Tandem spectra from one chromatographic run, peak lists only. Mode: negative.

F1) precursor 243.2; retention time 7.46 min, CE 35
Peak m/z  Relative intensity %
112.3  15
130.0  4
134.6  21
154.4  11
156.2  24
158.2  45
158.9  4
166.2  4
170.5  18
174.3  15
175.0  7
178.5  10
178.9  6
180.5  49
182.4  18
194.5  21
198.5  21
202.3  21
214.9  9
222.3  100
224.2  10
243.6  16

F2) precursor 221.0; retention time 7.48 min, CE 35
Peak m/z  Relative intensity %
116.3  15
124.2  9
132.4  35
136.3  23
144.5  9
152.0  4
154.4  100
156.3  53
160.6  32
172.4  35
174.3  20
176.5  35
180.5  44
182.6  18
190.8  7
192.4  34
200.3  26

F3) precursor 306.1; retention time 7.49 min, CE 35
Peak m/z  Relative intensity %
140.8  45
151.3  67
156.1  20
176.1  7
181.3  43
191.5  8
199.6  62
201.3  7
213.2  10
217.3  17
221.5  63
235.2  20
239.4  10
245.4  18
261.5  63
265.4  37
278.5  27
285.4  100
306.5  10

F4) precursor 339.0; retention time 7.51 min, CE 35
Peak m/z  Relative intensity %
140.3  10
162.4  22
172.5  8
186.3  7
190.6  9
194.3  11
204.3  8
214.4  15
220.3  7
234.4  9
235.4  20
238.3  10
248.2  5
250.3  8
254.5  30
270.0  5
278.4  19
294.9  4
298.3  66
318.4  100
320.3  8

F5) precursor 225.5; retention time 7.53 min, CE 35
Peak m/z  Relative intensity %
118.9  2
137.3  2
155.9  1
159.1  1
161.6  6
162.5  2
163.3  2
169.2  2
178.2  2
180.4  2
181.3  2
184.4  5
185.4  2
186.0  2
197.3  2
198.0  1
204.4  8
205.6  10
206.4  2
225.5  100

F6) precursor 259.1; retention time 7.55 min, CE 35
Peak m/z  Relative intensity %
128.9  6
139.1  6
141.9  27
154.2  65
155.2  4
156.3  88
170.2  5
174.2  44
174.8  13
178.7  11
182.4  9
184.5  5
190.4  14
192.2  22
194.3  18
196.3  5
198.4  35
210.1  17
218.4  40
230.2  4
238.3  100

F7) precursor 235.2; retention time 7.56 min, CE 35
Peak m/z  Relative intensity %
110.2  8
130.2  17
141.1  16
142.3  11
150.3  31
166.4  77
170.4  55
172.2  8
173.8  16
188.2  11
190.9  11
194.3  37
196.4  9
206.6  36
207.1  20
214.4  100
216.2  28

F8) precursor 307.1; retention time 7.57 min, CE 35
Peak m/z  Relative intensity %
118.4  15
130.5  11
152.3  33
160.7  13
174.4  17
178.0  20
179.3  20
182.4  39
190.7  13
195.1  12
198.5  17
202.5  32
214.2  21
216.2  19
219.9  35
222.3  43
238.5  29
242.3  15
246.3  56
262.5  18
266.4  100
286.3  67

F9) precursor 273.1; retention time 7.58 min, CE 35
Peak m/z  Relative intensity %
120.3  10
134.2  8
142.3  9
164.2  6
168.5  31
169.1  6
170.3  32
178.3  12
180.4  21
186.4  9
188.5  54
192.5  20
204.5  14
208.2  37
212.4  30
226.6  10
232.4  100
244.4  8
252.3  57

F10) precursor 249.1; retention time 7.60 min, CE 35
Peak m/z  Relative intensity %
144.2  11
160.2  30
163.9  18
164.5  36
182.3  58
184.4  35
192.2  5
198.3  14
208.3  17
228.2  100
229.3  8
249.2  32

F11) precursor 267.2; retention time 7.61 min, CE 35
Peak m/z  Relative intensity %
124.1  10
140.9  10
146.5  13
150.4  13
176.4  15
178.5  16
180.8  23
182.3  100
184.0  20
186.4  39
198.3  62
202.3  26
206.2  16
206.6  41
216.5  13
222.5  23
226.2  41
226.6  13
228.5  39
238.3  16
246.2  80
247.0  28

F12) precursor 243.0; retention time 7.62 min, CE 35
Peak m/z  Relative intensity %
125.8  39
128.3  40
128.8  26
138.4  21
152.0  32
152.6  26
154.4  100
172.2  23
174.3  89
178.2  19
179.1  26
181.4  26
182.5  71
194.1  18
194.6  29
197.3  53
198.2  56
200.0  19
202.5  42
214.5  21
222.5  84
224.8  24

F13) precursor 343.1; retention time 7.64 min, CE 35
Peak m/z  Relative intensity %
170.2  12
174.2  5
178.3  6
196.2  8
198.4  20
212.4  11
214.3  15
218.4  8
222.5  24
234.5  12
238.2  11
240.5  16
254.1  14
256.1  8
262.4  10
274.2  10
278.4  11
282.6  43
296.6  21
298.4  17
302.4  100
322.4  97

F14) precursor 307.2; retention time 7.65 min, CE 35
Peak m/z  Relative intensity %
120.6  8
128.3  16
158.4  16
168.3  12
172.1  16
178.3  11
182.5  32
198.4  17
202.4  33
204.2  6
218.2  9
220.3  17
222.2  17
222.7  10
238.3  9
242.6  46
246.4  27
262.4  10
266.4  100
270.2  5
286.5  10
307.4  18

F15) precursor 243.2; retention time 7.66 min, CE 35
Peak m/z  Relative intensity %
114.3  9
128.3  26
130.4  75
134.6  32
154.5  20
155.2  22
174.1  37
176.2  34
178.3  75
180.8  74
182.5  26
186.2  8
194.3  23
195.3  18
197.1  5
198.5  17
202.3  80
222.4  100
243.4  34

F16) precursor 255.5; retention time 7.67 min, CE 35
Peak m/z  Relative intensity %
254.6  100

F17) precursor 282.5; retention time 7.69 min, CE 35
Peak m/z  Relative intensity %
136.2  7
155.2  1
166.3  6
178.3  16
194.5  18
195.2  1
198.4  14
216.4  13
217.2  2
222.4  19
242.2  8
254.3  3
262.3  18
282.4  100

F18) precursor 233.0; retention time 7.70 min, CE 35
Peak m/z  Relative intensity %
116.4  12
120.0  51
128.2  9
148.2  12
164.3  15
166.3  13
166.7  16
168.4  33
172.4  35
186.4  67
188.6  23
192.5  20
204.4  43
212.5  100
214.2  98
233.3  11

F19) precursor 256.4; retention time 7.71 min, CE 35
Peak m/z  Relative intensity %
154.2  100
196.4  84
208.3  10
212.3  6
215.9  5
216.5  25
228.2  4
236.5  8
238.4  20
256.6  14

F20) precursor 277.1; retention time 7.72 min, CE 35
Peak m/z  Relative intensity %
133.3  16
152.3  11
172.4  7
178.2  9
188.5  12
192.3  100
204.4  8
205.7  5
212.5  33
216.3  32
230.7  7
232.3  29
234.4  16
236.4  25
248.5  12
256.4  39
258.5  7

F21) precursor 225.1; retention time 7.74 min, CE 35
Peak m/z  Relative intensity %
110.3  8
116.3  7
120.3  9
128.3  9
136.3  16
148.4  7
161.3  17
162.4  10
164.4  12
176.2  8
178.4  11
180.5  28
184.3  24
196.5  14
204.4  100
225.4  6

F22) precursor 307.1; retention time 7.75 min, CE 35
Peak m/z  Relative intensity %
128.3  20
148.3  10
152.2  11
158.3  9
162.4  14
178.3  17
182.5  21
198.6  17
202.5  14
210.6  9
218.5  13
226.2  9
238.2  16
238.5  19
240.3  28
242.5  26
246.4  19
258.1  26
260.3  21
266.3  100
278.3  12
286.3  54

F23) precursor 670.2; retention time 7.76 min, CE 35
Peak m/z  Relative intensity %
118.2  27
302.6  17
304.5  100
309.5  17
322.6  15
330.4  45
332.4  17
341.4  17
351.2  15
352.5  33
397.5  17
409.3  32
417.6  15
445.7  20
449.3  15
465.7  17
481.4  47
485.3  20
516.3  17
589.4  17
609.7  30
670.0  57

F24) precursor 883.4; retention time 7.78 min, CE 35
Peak m/z  Relative intensity %
302.8  16
303.9  3
416.6  55
438.6  6
578.9  15
596.9  6
600.8  2
883.3  100

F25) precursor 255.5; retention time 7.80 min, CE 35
Peak m/z  Relative intensity %
238.7  100

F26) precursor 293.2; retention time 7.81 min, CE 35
Peak m/z  Relative intensity %
128.0  5
146.4  6
164.0  10
168.3  12
188.1  11
188.7  8
191.5  30
192.5  100
202.6  6
208.2  6
219.2  6
220.6  79
221.5  14
230.4  9
232.3  6
235.5  82
236.5  14
248.6  55
252.4  13
272.1  25
274.3  21

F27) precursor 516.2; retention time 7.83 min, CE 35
Peak m/z  Relative intensity %
267.8  28
296.7  37
311.4  53
323.4  76
331.4  31
335.3  40
342.6  52
345.3  27
351.4  71
364.0  61
367.6  28
371.4  45
395.3  36
415.4  27
427.5  27
429.5  27
435.3  33
447.6  28
455.5  76
469.8  57
475.4  36
495.5  100

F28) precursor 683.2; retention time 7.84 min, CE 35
Peak m/z  Relative intensity %
324.6  32
328.6  34
360.7  20
398.5  28
400.6  38
410.7  23
414.4  24
438.4  37
444.5  24
458.5  28
460.2  26
478.4  46
484.0  26
496.4  20
498.5  29
508.7  20
518.5  28
534.3  20
538.5  20
562.5  20
662.7  23
682.8  100

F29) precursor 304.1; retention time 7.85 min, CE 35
Peak m/z  Relative intensity %
128.2  5
135.1  4
154.2  13
155.3  17
196.3  26
197.4  100
198.2  5
199.0  9
219.3  4
239.4  24
256.6  7
257.5  24
259.9  6
263.4  9

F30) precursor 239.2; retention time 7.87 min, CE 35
Peak m/z  Relative intensity %
132.7  12
134.4  15
146.4  12
149.3  12
150.3  12
154.2  100
154.8  11
160.4  17
170.1  7
174.5  15
175.0  5
178.2  87
192.3  13
194.4  99
196.3  77
197.6  12
198.5  88
210.1  6
218.6  88
222.4  40
239.3  26

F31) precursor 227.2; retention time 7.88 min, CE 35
Peak m/z  Relative intensity %
118.6  12
124.4  5
142.5  100
158.3  7
162.3  45
163.2  11
166.4  47
178.4  17
180.6  12
182.4  14
186.2  14
186.7  12
198.4  8
206.4  22
206.9  12
208.7  16

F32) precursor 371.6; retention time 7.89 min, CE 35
Peak m/z  Relative intensity %
112.1  4
198.1  6
205.4  6
264.4  4
267.4  20
273.5  9
287.6  8
291.6  12
303.2  8
307.7  6
308.6  7
311.4  20
317.2  4
323.3  8
324.6  6
325.7  11
327.6  8
331.3  18
351.5  34
352.2  4
353.3  11
371.4  100

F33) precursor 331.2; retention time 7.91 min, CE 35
Peak m/z  Relative intensity %
166.3  8
182.4  18
186.4  25
192.2  13
198.4  9
202.5  8
206.3  16
208.7  8
216.3  33
222.3  13
226.4  23
228.3  9
232.2  7
246.3  26
270.0  8
270.6  14
284.5  9
290.4  60
310.4  100
311.1  23
312.7  14
331.6  9

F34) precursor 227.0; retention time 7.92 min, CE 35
Peak m/z  Relative intensity %
122.5  4
138.5  9
140.6  6
142.4  55
143.0  23
159.0  18
162.3  100
178.8  34
182.4  31
183.5  12
186.3  64
198.3  21
206.3  19
207.0  10

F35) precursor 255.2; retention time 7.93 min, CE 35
Peak m/z  Relative intensity %
113.7  16
132.1  5
150.3  25
152.4  21
162.8  21
170.7  100
182.5  15
194.3  26
195.0  5
210.3  28
214.4  35
234.4  72

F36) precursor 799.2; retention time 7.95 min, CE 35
Peak m/z  Relative intensity %
171.1  62
312.4  54
316.5  41
336.7  46
362.4  64
378.7  62
394.4  33
402.5  36
412.3  46
422.5  85
492.9  38
514.7  54
525.0  36
530.7  100
534.8  46
542.5  41
546.7  62
554.5  49
616.4  46
652.7  80
718.4  46
738.7  59

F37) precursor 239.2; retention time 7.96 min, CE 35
Peak m/z  Relative intensity %
132.1  23
134.4  20
136.0  8
154.3  98
156.3  15
166.4  13
170.4  26
172.4  18
174.3  17
178.4  58
190.4  16
193.2  7
194.6  100
195.1  5
195.5  10
196.4  49
198.3  89
218.3  81
220.1  5
222.2  23
239.5  11

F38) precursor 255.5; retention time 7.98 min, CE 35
Peak m/z  Relative intensity %
112.0  9
116.5  66
120.5  33
152.5  100
157.1  27
169.6  39
170.3  100
171.3  55
174.3  37
194.3  52
195.5  42
210.4  41
211.3  66
214.1  8
214.5  36
215.2  50
217.2  9
234.3  27
235.2  34
236.4  42

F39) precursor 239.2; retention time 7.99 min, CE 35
Peak m/z  Relative intensity %
118.3  11
123.0  5
130.2  16
134.3  10
150.4  20
154.2  89
156.8  5
158.2  5
170.3  32
174.4  54
178.3  14
194.5  100
196.3  49
198.4  67
210.1  7
218.5  71
220.4  21
222.4  63
239.4  21

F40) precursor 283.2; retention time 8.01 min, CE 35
Peak m/z  Relative intensity %
130.3  20
132.7  28
166.4  19
168.3  24
178.4  24
194.4  25
198.0  13
198.5  28
214.4  36
216.4  58
217.2  7
218.6  25
222.4  58
234.4  28
238.5  28
242.4  84
254.1  58
262.3  100
283.6  32

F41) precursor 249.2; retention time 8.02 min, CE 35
Peak m/z  Relative intensity %
116.3  23
118.2  23
136.3  35
140.3  10
144.2  12
146.4  14
162.5  30
164.4  26
166.8  18
168.6  15
176.6  20
180.2  18
182.3  21
184.2  23
188.4  22
202.2  9
204.3  62
208.4  41
228.2  100

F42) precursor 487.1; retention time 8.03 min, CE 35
Peak m/z  Relative intensity %
298.2  35
302.4  69
310.7  21
314.3  23
316.4  24
318.2  31
322.4  100
328.7  31
342.4  76
358.5  32
362.5  50
366.4  25
378.4  22
382.5  25
386.5  29
402.4  18
406.3  38
424.8  19
426.4  73
442.7  26
446.4  39
466.5  72

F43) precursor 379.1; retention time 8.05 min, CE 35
Peak m/z  Relative intensity %
182.4  8
190.7  11
198.4  12
230.5  18
234.4  11
248.5  10
254.5  23
272.4  15
274.2  26
292.4  19
298.3  63
310.4  27
312.6  15
314.7  31
318.4  82
320.5  9
332.6  31
334.4  21
338.4  100
340.1  12
358.5  84
360.3  11

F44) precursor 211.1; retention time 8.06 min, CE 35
Peak m/z  Relative intensity %
112.5  13
116.2  8
122.3  48
136.2  37
138.3  13
142.3  34
144.4  5
146.3  19
150.1  31
155.3  24
162.3  38
166.3  100
168.2  5
170.3  70
182.4  22
190.2  40
190.7  54
192.0  18
211.3  12

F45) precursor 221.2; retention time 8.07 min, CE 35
Peak m/z  Relative intensity %
108.4  21
112.4  42
116.3  39
135.1  15
136.4  30
148.4  29
150.3  15
152.1  9
154.4  100
156.4  50
157.0  13
160.6  50
161.9  11
172.2  33
173.2  15
174.3  59
176.3  28
180.3  38
181.0  7
192.2  54
200.4  79

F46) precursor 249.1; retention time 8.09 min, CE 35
Peak m/z  Relative intensity %
154.4  98
160.9  29
168.4  19
176.3  10
180.3  27
182.3  12
188.7  29
200.4  12
204.2  42
204.6  35
208.3  15
220.8  15
221.3  42
228.3  100
228.9  21
249.3  8

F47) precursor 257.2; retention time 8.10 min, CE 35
Peak m/z  Relative intensity %
152.2  7
154.3  85
180.3  7
192.4  12
194.3  5
196.3  100
208.5  5
210.3  10
212.3  7
216.4  20
236.4  18
238.5  14

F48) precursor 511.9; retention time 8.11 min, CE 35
Peak m/z  Relative intensity %
308.6  14
310.6  9
327.4  21
331.4  15
338.6  83
347.5  27
351.7  12
363.4  13
367.5  15
375.1  31
387.5  39
403.5  9
405.5  11
411.4  11
425.3  15
431.7  15
433.0  21
471.6  11
491.5  34
493.7  27
495.5  21
511.6  100

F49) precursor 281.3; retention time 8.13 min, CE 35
Peak m/z  Relative intensity %
148.3  42
176.4  31
192.2  23
200.2  38
216.1  11
220.2  41
232.3  23
240.2  65
252.3  20
252.7  20
260.4  100

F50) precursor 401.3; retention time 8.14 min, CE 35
Peak m/z  Relative intensity %
180.4  12
228.5  15
256.5  28
276.3  25
280.5  26
296.6  25
297.8  23
300.3  71
310.2  20
312.5  35
314.1  15
316.5  91
317.6  16
320.4  43
332.4  15
336.4  34
340.4  100
352.4  37
358.5  50
360.5  71
361.1  18
380.4  87

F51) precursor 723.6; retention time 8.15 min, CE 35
Peak m/z  Relative intensity %
282.6  100
283.4  10
456.6  6
723.3  77

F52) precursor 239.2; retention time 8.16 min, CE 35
Peak m/z  Relative intensity %
154.3  100
194.5  34
210.4  5

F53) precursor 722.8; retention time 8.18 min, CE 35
Peak m/z  Relative intensity %
282.7  100
283.7  6
412.6  10
455.7  6
458.5  5
478.4  6
518.5  4
532.3  6
538.5  9
598.5  8
602.7  6
662.7  5

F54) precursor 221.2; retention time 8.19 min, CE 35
Peak m/z  Relative intensity %
132.3  12
136.4  25
154.3  43
156.4  100
160.5  40
172.6  16
174.5  46
176.5  42
180.4  21
192.4  15
200.5  20

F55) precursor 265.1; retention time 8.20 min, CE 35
Peak m/z  Relative intensity %
110.4  17
112.5  20
116.5  10
130.3  10
136.2  4
156.4  10
160.5  9
172.2  10
176.4  20
179.1  12
181.0  7
196.4  20
202.3  10
204.3  41
216.3  34
218.6  10
220.5  12
244.4  100
246.2  4

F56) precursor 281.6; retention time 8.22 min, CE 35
Peak m/z  Relative intensity %
152.2  1
195.6  2
198.5  6
215.2  1
221.2  4
233.7  3
241.3  9
261.1  2
281.5  100

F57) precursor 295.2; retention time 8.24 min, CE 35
Peak m/z  Relative intensity %
124.4  20
146.5  18
162.4  8
176.3  9
179.2  9
182.9  29
190.4  8
194.5  11
202.2  7
210.2  40
214.3  26
226.4  12
230.2  39
232.2  16
234.3  34
246.3  13
254.4  100
266.4  26
274.3  43
275.0  20
276.2  39
295.4  13

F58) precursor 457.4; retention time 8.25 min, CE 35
Peak m/z  Relative intensity %
144.2  4
239.0  4
248.2  10
283.5  35
284.7  100
285.6  6
292.4  6
303.3  5
308.9  6
313.6  6
329.4  5
330.4  7
354.5  5
366.4  11
368.6  6
376.4  8
377.4  6
397.4  9
416.4  10
417.6  10
436.4  7
457.5  10

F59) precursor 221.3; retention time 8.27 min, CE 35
Peak m/z  Relative intensity %
132.3  16
136.3  17
152.4  6
154.3  100
155.1  19
156.4  14
157.1  6
160.8  10
172.4  43
176.3  14
180.3  46
180.8  22
192.3  26
200.4  39
221.2  16

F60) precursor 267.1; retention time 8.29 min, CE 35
Peak m/z  Relative intensity %
116.3  49
132.2  21
142.3  19
162.4  82
178.4  34
180.2  9
182.4  62
197.0  8
198.4  100
202.3  30
203.4  18
204.6  23
206.4  34
208.2  17
209.2  30
216.3  59
218.1  20
222.5  43
226.5  62
238.4  29
246.3  80
246.9  11

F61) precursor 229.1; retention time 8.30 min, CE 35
Peak m/z  Relative intensity %
108.1  5
120.3  7
122.3  5
142.3  37
153.0  16
159.4  5
160.4  29
164.3  9
164.9  5
166.4  19
168.6  15
170.5  7
180.3  31
181.4  11
182.8  21
184.4  6
188.2  52
208.4  100
229.5  18

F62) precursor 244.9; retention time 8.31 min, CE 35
Peak m/z  Relative intensity %
132.4  7
134.4  5
148.5  5
152.4  6
158.1  4
160.3  12
164.4  5
176.3  14
178.3  15
178.7  4
179.2  11
180.4  100
181.1  15
184.2  5
196.4  7
198.3  8
200.5  12
204.2  34
204.5  26
216.5  27
224.3  92
225.8  7

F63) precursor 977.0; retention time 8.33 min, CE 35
Peak m/z  Relative intensity %
312.4  40
326.3  34
340.6  43
350.4  40
376.6  51
400.3  57
430.4  51
500.5  37
504.6  49
506.5  71
524.7  91
594.5  100
608.5  66
610.8  94
638.5  86
642.5  43
656.6  69
674.6  60
690.7  51
761.6  43
956.9  66
977.0  40

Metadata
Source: Mus musculus
Acquired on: ABI Sciex 5500 QTrap
Preparation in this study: Lens homogenized in PBS, chloroform/methanol extraction with NaCl phase separation, dried organic phase reconstituted in chloroform/methanol; reversed-phase C18 LC, negative mode on ABI Sciex 5500 QTrap (EMS with IDA, precursor scans).
Sample: material: embryonic eye lens; time: embryonic day 18.5; genotype: wild type; method: EMS with IDA, negative mode, C18; sample source: Eye lens tissue
Title: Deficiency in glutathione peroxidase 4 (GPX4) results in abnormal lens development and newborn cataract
